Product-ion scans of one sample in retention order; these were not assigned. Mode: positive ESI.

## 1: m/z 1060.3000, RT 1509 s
```text
357.0136; 1000
358.0043; 717
356.0199; 584
431.0531; 503
359.0235; 468
355.0114; 427
505.1552; 366
432.0887; 358
282.9807; 345
433.0106; 335
1043.1462; 312
507.0647; 309
506.0582; 280
281.0010; 253
430.0660; 213
281.9858; 209
268.9224; 186
284.9535; 168
283.9601; 166
343.0565; 161
429.0711; 153
508.1177; 150
266.9567; 139
504.1413; 125
360.0602; 124
361.0595; 99
298.9503; 97
300.0970; 94
```

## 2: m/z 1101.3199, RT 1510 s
```text
699.4917; 1000
1041.1724; 793
1066.0482; 610
753.8030; 588
1015.8403; 537
792.0408; 537
1063.7354; 467
1057.2888; 458
880.0275; 426
1074.8853; 407
868.5349; 372
980.8918; 359
1013.0027; 309
1016.7018; 296
658.5284; 295
804.4792; 290
911.7982; 267
1058.2222; 267
878.7287; 249
989.9673; 225
865.9705; 222
1019.9767; 212
1054.9688; 189
851.7921; 187
938.3037; 180
971.9470; 164
416.0738; 157
1038.2252; 153
```

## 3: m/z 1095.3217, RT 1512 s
```text
813.8420; 1000
787.5264; 972
1078.0393; 776
814.6312; 747
873.1960; 724
1035.5895; 574
1062.3369; 549
952.2269; 540
402.2693; 482
759.7060; 466
731.7183; 441
1007.7946; 433
428.2964; 431
948.1754; 401
785.5314; 368
430.2524; 368
1044.7164; 331
744.6932; 295
1029.3778; 287
1086.7124; 280
928.6198; 273
714.9429; 264
1010.6698; 231
603.4294; 186
786.7743; 136
964.4754; 128
1036.8818; 121
```

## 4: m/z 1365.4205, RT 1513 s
```text
429.0956; 1000
445.1650; 659
341.0795; 426
355.1178; 354
371.2606; 324
325.0876; 292
519.1349; 211
503.1480; 178
280.9977; 161
841.8917; 108
1231.1812; 95
1278.3116; 93
342.9531; 86
838.4141; 76
359.0346; 75
1295.1099; 63
952.5845; 62
297.0795; 51
865.9135; 51
1215.9364; 50
839.7181; 41
867.7109; 37
593.2836; 37
651.0424; 30
1111.4252; 29
1308.9998; 25
295.0869; 22
```

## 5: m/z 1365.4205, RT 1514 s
```text
1347.1035; 1000
1225.7998; 319
1342.6146; 276
1184.8911; 187
1316.3945; 170
727.9329; 119
1283.9678; 106
1282.7360; 67
1189.6450; 66
1060.0189; 55
1270.0999; 51
1313.9883; 48
429.4009; 33
```

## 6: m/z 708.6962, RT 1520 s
```text
650.7701; 1000
632.6679; 884
690.7437; 226
691.6580; 183
650.0670; 114
411.4085; 85
341.2890; 66
523.5884; 52
648.8580; 45
281.2840; 36
521.4505; 36
651.7312; 32
439.2601; 31
492.7021; 31
289.2328; 30
609.4019; 30
409.3254; 30
663.4742; 27
350.2078; 27
410.4362; 25
605.2850; 23
463.4243; 20
549.6156; 20
```

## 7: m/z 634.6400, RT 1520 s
```text
616.6838; 1000
265.2806; 371
264.2998; 263
266.2761; 203
604.6977; 130
615.7776; 82
283.3113; 35
282.2740; 26
369.4385; 26
368.4364; 25
```

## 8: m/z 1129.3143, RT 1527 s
```text
149.0448; 1000
221.0843; 942
355.0697; 796
225.0428; 698
299.0614; 668
281.0508; 628
359.0273; 557
341.0174; 505
285.0092; 458
239.0950; 403
357.0668; 300
356.0699; 249
360.0280; 228
361.0252; 223
342.0188; 221
300.0605; 178
415.0380; 175
222.0863; 164
344.9782; 149
283.0480; 147
343.0173; 144
226.0431; 142
282.0508; 142
400.9818; 132
266.9984; 129
209.0112; 121
167.0550; 116
301.0604; 113
```

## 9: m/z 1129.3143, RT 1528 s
```text
221.0845; 1000
355.0697; 966
149.0448; 884
225.0428; 795
299.0616; 794
281.0508; 784
359.0284; 719
341.0180; 695
285.0097; 538
239.0950; 423
356.0701; 399
360.0284; 317
342.0181; 299
415.0363; 294
222.0850; 221
282.0519; 210
300.0632; 198
400.9851; 194
344.9778; 179
429.0894; 170
167.0550; 148
226.0428; 145
266.9991; 140
207.0323; 139
286.0096; 128
416.0366; 126
326.9657; 123
147.0657; 110
```

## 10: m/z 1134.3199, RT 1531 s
```text
149.0446; 1000
357.0683; 905
221.0842; 748
225.0427; 721
301.0589; 596
227.0399; 534
361.0269; 527
299.0630; 502
222.0838; 493
283.0488; 452
343.0147; 433
223.0806; 424
281.0499; 421
285.0098; 406
241.0896; 378
342.0182; 351
287.0072; 344
341.0182; 338
358.0700; 334
239.0960; 332
362.0289; 322
300.0638; 312
226.0416; 308
360.0292; 308
356.0722; 293
151.0417; 238
355.0702; 226
284.0533; 224
```

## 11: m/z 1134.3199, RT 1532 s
```text
431.1439; 1000
357.1014; 994
358.1058; 662
430.1240; 626
432.1335; 614
356.1276; 551
433.1122; 505
429.1434; 483
355.1094; 467
359.1232; 381
283.0612; 272
1117.3531; 267
343.1321; 266
505.1636; 239
281.0930; 186
341.0594; 182
506.1412; 182
507.1085; 178
282.0449; 155
434.1275; 148
342.0491; 143
267.1093; 138
360.1413; 132
285.0960; 127
327.0041; 115
284.1495; 112
268.0591; 112
361.1559; 111
```

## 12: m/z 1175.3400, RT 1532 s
```text
1139.1733; 1000
1114.9583; 684
1093.7129; 560
1156.2242; 550
1134.9590; 534
1169.5178; 483
1099.3098; 444
1117.5531; 419
355.1166; 365
743.4935; 347
1104.1448; 171
```

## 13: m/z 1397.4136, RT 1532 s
```text
237.0791; 1000
238.0795; 188
223.0642; 142
239.0756; 65
149.0445; 51
1386.7631; 42
281.0484; 40
1362.6887; 38
1058.9530; 38
272.7356; 38
685.2573; 37
735.8376; 37
674.7460; 37
185.8699; 37
1139.9856; 37
610.8000; 36
731.6161; 35
1188.2635; 35
403.0439; 33
```

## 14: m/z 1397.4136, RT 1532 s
```text
237.0793; 1000
238.0794; 151
223.0637; 122
311.0951; 71
163.0608; 56
355.0764; 50
348.2642; 48
646.7253; 47
304.3250; 46
312.1019; 45
570.2514; 44
720.7589; 44
225.0418; 42
1332.9384; 42
249.8393; 38
426.0208; 36
```

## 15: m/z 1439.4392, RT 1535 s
```text
429.0919; 1000
355.0690; 884
1439.4182; 838
371.0709; 807
445.0521; 730
340.9266; 571
1353.0103; 344
1354.4962; 319
1289.7501; 283
1377.9835; 240
957.9658; 229
1380.0953; 212
1181.7242; 191
1350.2063; 186
788.5381; 179
519.1553; 174
1276.3438; 174
1389.3502; 164
324.9812; 154
1433.5330; 142
1396.1967; 140
809.6692; 133
1134.1715; 133
1201.7711; 119
1265.3137; 107
1397.5143; 100
1130.8535; 95
1067.4576; 82
```

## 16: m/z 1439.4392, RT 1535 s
```text
1390.8938; 1000
1329.3566; 823
1106.7797; 699
537.4177; 655
1348.2153; 643
1343.0959; 545
1403.6475; 505
787.9949; 489
1371.5242; 417
1357.7174; 399
1308.0775; 397
1211.0718; 379
1378.6910; 356
1169.4579; 324
1400.1042; 299
1297.0574; 254
1344.0122; 250
1355.2279; 239
1262.6523; 233
1369.1979; 215
1103.9730; 185
1318.9814; 183
1337.3694; 135
1421.0717; 116
```

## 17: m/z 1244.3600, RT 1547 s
```text
1225.8989; 1000
895.8014; 597
823.7396; 549
881.6996; 525
459.2217; 513
1183.9897; 510
1186.7578; 314
1104.8844; 190
1207.5024; 176
1134.8932; 151
989.6515; 144
```

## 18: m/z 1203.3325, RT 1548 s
```text
149.0448; 1000
221.0844; 994
225.0428; 883
281.0511; 787
299.0615; 768
355.0700; 705
341.0177; 676
359.0287; 593
285.0098; 456
239.0947; 429
356.0723; 318
300.0631; 285
360.0282; 283
415.0376; 251
282.0528; 248
361.0263; 206
342.0196; 206
207.0330; 202
357.0687; 192
167.0559; 188
301.0591; 177
400.9845; 168
222.0847; 162
343.0185; 155
344.9774; 142
267.0001; 137
283.0471; 134
416.0351; 125
```

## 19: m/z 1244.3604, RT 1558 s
```text
1205.6315; 1000
1159.2053; 932
1188.1697; 855
1208.2455; 648
1210.1752; 468
871.5308; 417
1219.4099; 414
1184.4170; 339
895.7442; 241
1239.8439; 240
923.9583; 224
1182.3069; 127
```

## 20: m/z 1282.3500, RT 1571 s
```text
357.1075; 1000
431.0309; 676
355.0303; 608
432.0952; 537
430.0516; 515
358.0724; 490
429.0469; 481
504.1790; 439
433.1350; 413
356.0601; 405
343.0803; 344
507.1422; 315
1265.2925; 311
281.0381; 288
282.0734; 273
506.1799; 238
359.0894; 238
505.1197; 233
1248.9550; 226
345.1749; 202
283.0297; 169
301.1688; 166
503.1011; 135
508.2908; 132
341.2336; 121
417.0738; 116
326.9028; 115
341.9760; 114
```

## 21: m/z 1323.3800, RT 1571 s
```text
1052.5242; 1000
1305.4664; 723
954.2078; 406
1269.3716; 394
1270.5364; 394
989.1262; 340
1265.6233; 319
935.1074; 267
1285.8634; 256
1306.2474; 248
1101.3177; 213
975.7645; 177
502.2010; 107
332.1729; 98
```

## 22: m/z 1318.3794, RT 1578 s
```text
837.9907; 1000
1300.8147; 761
1228.1671; 719
1229.2931; 718
1020.1924; 700
1293.5312; 598
789.8459; 580
532.5367; 563
1098.8923; 557
1302.0734; 557
1174.3740; 529
1264.4249; 334
1292.1726; 294
1052.9531; 281
1258.1666; 270
919.9113; 251
923.8787; 243
1185.4839; 162
```

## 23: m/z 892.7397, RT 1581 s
```text
875.7577; 1000
892.7316; 882
547.5107; 730
573.5275; 701
317.2184; 366
571.5011; 342
597.5032; 254
619.5287; 226
621.5055; 222
595.5002; 139
593.5419; 108
635.5032; 107
311.2558; 82
857.8623; 75
318.1967; 73
636.4997; 68
611.5237; 60
545.5156; 57
599.5321; 55
577.5428; 55
575.5712; 53
647.5310; 53
598.5274; 52
623.5856; 51
285.2062; 44
612.4951; 36
337.2875; 34
637.5062; 30
```

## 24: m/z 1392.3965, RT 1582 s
```text
1333.2546; 1000
1375.7410; 852
1375.0643; 678
1376.5293; 531
1230.3611; 491
816.7064; 345
1262.2433; 324
1157.1742; 313
782.6875; 306
1362.1187; 285
1135.1986; 271
1366.3641; 225
1309.2156; 222
1360.3207; 215
1353.5884; 195
1335.5443; 193
1248.2959; 186
834.6636; 169
1382.4945; 141
1347.2366; 86
```

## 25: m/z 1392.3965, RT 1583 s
```text
1104.3571; 1000
1271.0637; 902
958.9785; 817
1143.0988; 800
1374.9548; 779
1057.9700; 779
764.7407; 549
1358.1067; 499
1344.2112; 493
948.3792; 475
1206.5057; 461
861.7797; 419
1350.3491; 341
1122.4626; 323
830.6227; 299
1228.9368; 291
1209.0039; 244
1324.7153; 222
```

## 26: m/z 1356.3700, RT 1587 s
```text
221.0845; 1000
149.0446; 998
225.0433; 799
281.0492; 795
355.0701; 567
553.7724; 564
222.0820; 559
1112.9128; 555
753.7209; 495
356.0692; 492
952.3010; 458
192.0174; 443
337.3261; 429
152.9642; 415
149.1243; 407
611.8519; 398
377.4045; 397
201.8247; 379
577.6310; 374
342.0120; 373
```

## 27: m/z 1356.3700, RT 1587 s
```text
431.0206; 1000
357.1247; 916
506.1779; 606
356.1217; 524
430.0932; 487
429.0778; 466
505.1064; 416
432.0888; 415
355.0039; 363
358.0535; 343
507.1407; 301
343.0113; 299
281.0375; 259
340.9627; 250
504.1476; 238
341.9353; 205
326.9597; 180
345.0070; 173
433.0563; 141
344.0657; 111
361.2253; 110
1339.3972; 96
1338.7953; 95
1323.2979; 94
359.0219; 93
580.1522; 88
503.1883; 87
281.9926; 80
```

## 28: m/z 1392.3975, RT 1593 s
```text
1392.3893; 1000
1375.3878; 484
1351.3085; 453
1349.4104; 385
1227.1194; 349
1008.5741; 225
1387.8671; 224
1355.9808; 176
1082.5610; 142
1334.7494; 96
1363.3031; 91
1357.5072; 64
```

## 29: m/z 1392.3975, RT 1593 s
```text
1332.4181; 1000
788.7296; 903
525.3396; 775
1306.0831; 759
1381.7112; 733
1374.1439; 716
1358.8718; 686
948.4121; 676
1326.8979; 653
1262.0640; 578
1249.8564; 525
1375.0764; 409
1331.4594; 385
527.2435; 376
1339.5760; 328
471.1425; 274
1109.4523; 270
```

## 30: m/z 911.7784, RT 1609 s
```text
626.3619; 1000
253.0506; 971
857.5785; 915
603.7899; 877
473.9079; 866
681.5310; 822
772.6525; 820
90.0518; 806
95.9034; 803
478.0615; 799
497.3635; 775
470.1847; 760
226.9879; 733
134.9872; 720
846.0452; 694
333.2808; 654
222.9456; 626
```

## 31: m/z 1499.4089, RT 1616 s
```text
355.1495; 1000
429.1133; 988
503.1203; 752
356.1346; 516
430.1317; 451
504.1855; 395
1482.4629; 340
326.9582; 293
1466.3748; 263
1481.0472; 261
341.1061; 253
1446.3263; 248
324.9644; 242
342.2387; 226
577.2076; 186
1480.2932; 115
1465.2842; 98
1260.4420; 93
415.1466; 92
384.8602; 85
307.0267; 72
326.0345; 65
1111.2296; 61
345.8962; 56
1452.2413; 48
374.0235; 43
1463.3568; 40
```

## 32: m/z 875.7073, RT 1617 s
```text
875.6976; 1000
597.4894; 198
619.4777; 181
595.4909; 149
621.4662; 44
593.4433; 26
575.5087; 20
598.4742; 17
620.4767; 17
596.4489; 16
573.5404; 11
623.4947; 10
857.7921; 9
858.7495; 7
```

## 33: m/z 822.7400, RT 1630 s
```text
549.5036; 1000
523.4645; 979
522.4893; 916
551.5174; 885
550.5103; 833
548.5187; 652
577.5474; 583
805.7504; 550
576.5259; 406
521.4885; 332
579.5339; 227
524.4844; 218
547.5153; 207
605.5624; 192
525.5071; 189
578.5388; 141
604.5399; 123
575.5423; 105
805.1397; 50
787.8297; 42
603.6407; 25
```

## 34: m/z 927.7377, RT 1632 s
```text
927.7333; 1000
647.4872; 168
623.4631; 162
645.4534; 156
671.4885; 67
648.4877; 42
624.4850; 41
597.4568; 40
646.4561; 40
625.5042; 25
672.4671; 19
601.4657; 14
621.4340; 10
649.5825; 9
598.5236; 8
673.5195; 7
910.7374; 7
909.6324; 6
626.5408; 6
327.1530; 5
```

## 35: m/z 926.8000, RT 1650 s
```text
909.8785; 1000
908.9180; 275
576.5859; 161
653.6352; 153
652.6633; 145
577.5864; 144
627.6378; 108
628.6221; 100
629.5977; 92
626.6199; 89
575.5763; 66
891.8517; 61
602.5859; 56
603.6063; 55
578.5969; 52
651.6363; 49
604.6283; 46
605.6234; 43
579.6289; 40
625.6097; 36
599.5896; 36
601.5778; 33
671.6006; 32
645.5815; 31
910.4949; 22
```

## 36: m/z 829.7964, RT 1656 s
```text
570.5072; 1000
523.5057; 498
571.2897; 169
812.7156; 64
524.4235; 58
```

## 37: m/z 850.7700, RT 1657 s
```text
551.4470; 1000
550.4706; 975
577.4815; 783
576.4913; 584
579.4753; 512
578.4833; 457
833.7148; 378
549.4864; 327
605.5044; 205
604.5644; 166
575.5093; 164
603.4672; 45
832.9313; 41
815.7914; 23
```

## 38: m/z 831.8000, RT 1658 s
```text
572.5974; 1000
571.6378; 828
524.5373; 353
525.5255; 334
570.6577; 255
575.5351; 164
523.5507; 113
814.8405; 100
549.5416; 90
577.5812; 66
813.8472; 48
603.5872; 46
```

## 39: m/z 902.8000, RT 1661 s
```text
603.5776; 1000
602.5964; 940
885.8499; 854
604.5823; 386
605.5849; 375
601.5751; 279
884.8643; 106
867.8386; 95
```

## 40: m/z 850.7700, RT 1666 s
```text
577.5054; 1000
576.5239; 782
553.5200; 573
552.5175; 563
551.5219; 466
550.4918; 244
575.5336; 242
579.5282; 188
578.5204; 186
833.7175; 185
549.5013; 105
605.5211; 68
604.5399; 44
815.8510; 36
```

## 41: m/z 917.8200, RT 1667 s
```text
899.9406; 1000
647.5488; 920
613.5643; 844
635.6301; 700
661.6987; 661
649.6188; 507
619.5545; 481
660.6776; 350
636.6483; 330
616.6241; 329
601.5110; 298
900.7106; 290
565.6707; 238
648.5840; 231
858.9512; 214
327.3539; 208
639.6241; 198
552.6752; 197
611.6887; 167
899.1747; 167
621.7262; 164
416.3998; 155
614.5944; 151
674.5962; 149
575.3553; 142
599.5354; 128
689.7819; 124
578.4929; 120
```

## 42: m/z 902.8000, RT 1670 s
```text
885.8281; 1000
603.5416; 600
602.5494; 504
604.5550; 330
605.5546; 304
601.5529; 258
885.0844; 188
600.5496; 119
867.8139; 111
629.5544; 102
628.5436; 73
578.5302; 67
579.5555; 64
577.5417; 44
606.5794; 35
599.5212; 33
607.5410; 24
627.6157; 20
```

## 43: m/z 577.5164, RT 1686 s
```text
265.2301; 1000
239.1854; 430
313.2700; 221
247.1934; 210
321.2289; 177
503.5610; 118
135.0651; 92
137.0602; 66
165.1670; 66
151.1013; 65
149.0949; 64
221.1872; 54
123.0555; 43
121.0936; 40
163.1110; 38
177.1955; 29
521.6099; 25
125.0905; 24
303.2485; 24
297.2634; 24
179.1649; 23
153.1601; 22
```

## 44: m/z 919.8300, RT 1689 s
```text
663.7044; 1000
599.6813; 860
639.6202; 598
902.0726; 485
579.6814; 446
662.8588; 418
588.5023; 384
614.7792; 341
623.5210; 299
596.7671; 282
651.6985; 248
860.2722; 225
551.4642; 198
635.6548; 192
268.2897; 182
615.7321; 162
758.1232; 154
587.6729; 153
555.6831; 149
589.9356; 140
566.3809; 132
355.4155; 128
575.0961; 112
650.5640; 101
576.6782; 95
638.5081; 89
627.8873; 74
```

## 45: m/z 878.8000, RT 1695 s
```text
579.5816; 1000
578.5943; 866
605.5984; 647
604.6145; 490
577.6235; 384
861.8093; 260
580.5910; 137
581.5673; 135
603.6141; 126
576.6159; 106
575.6190; 29
606.5601; 21
```

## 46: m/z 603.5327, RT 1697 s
```text
265.2469; 1000
339.2601; 600
319.2712; 308
247.2171; 261
529.5251; 241
321.2578; 208
263.2199; 197
341.2867; 162
135.0821; 128
149.1222; 103
245.2123; 80
163.0969; 68
547.5104; 64
165.1305; 53
151.1548; 52
267.2208; 46
320.3836; 41
528.6095; 36
191.2015; 35
137.0840; 32
266.2566; 31
189.1601; 30
323.3705; 29
175.1237; 29
337.3327; 29
546.4979; 28
161.0839; 27
511.5849; 26
```

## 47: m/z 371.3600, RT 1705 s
```text
244.2426; 1000
260.2769; 614
258.2696; 578
274.3005; 525
259.2683; 505
288.2975; 466
216.1976; 465
234.2617; 437
243.2142; 406
204.2366; 396
245.2404; 373
230.2151; 351
161.1635; 348
149.1314; 339
190.2211; 334
135.1152; 325
147.0693; 301
261.2645; 292
148.0846; 287
189.1835; 282
176.1774; 272
203.2235; 269
220.2335; 266
150.1709; 261
233.2542; 248
175.1563; 248
248.2431; 241
205.2314; 240
```

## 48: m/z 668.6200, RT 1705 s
```text
370.3484; 1000
371.3426; 728
369.3063; 427
651.7362; 87
650.8698; 35
```

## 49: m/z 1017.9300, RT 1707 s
```text
369.2949; 1000
649.6117; 517
647.5842; 211
493.4576; 68
565.4846; 66
729.6719; 47
737.7528; 30
259.2175; 24
243.2171; 23
287.2084; 23
687.6204; 20
```

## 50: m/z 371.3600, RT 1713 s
```text
244.1871; 1000
245.1697; 767
289.2435; 672
260.2157; 657
234.2139; 611
162.1764; 605
258.2168; 593
161.0473; 554
259.2816; 516
261.2542; 505
204.1819; 504
190.1405; 488
148.1186; 466
288.2676; 466
274.2435; 462
235.2120; 442
136.0747; 428
135.0726; 425
216.1697; 415
176.1068; 387
243.1855; 384
149.1243; 382
275.2993; 378
163.1298; 369
230.1713; 359
217.2498; 336
147.0868; 328
150.1147; 307
```

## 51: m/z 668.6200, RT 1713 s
```text
370.3372; 1000
371.3490; 675
369.3411; 326
651.6881; 85
283.3560; 25
```

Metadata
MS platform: LTQ Velos ETD
This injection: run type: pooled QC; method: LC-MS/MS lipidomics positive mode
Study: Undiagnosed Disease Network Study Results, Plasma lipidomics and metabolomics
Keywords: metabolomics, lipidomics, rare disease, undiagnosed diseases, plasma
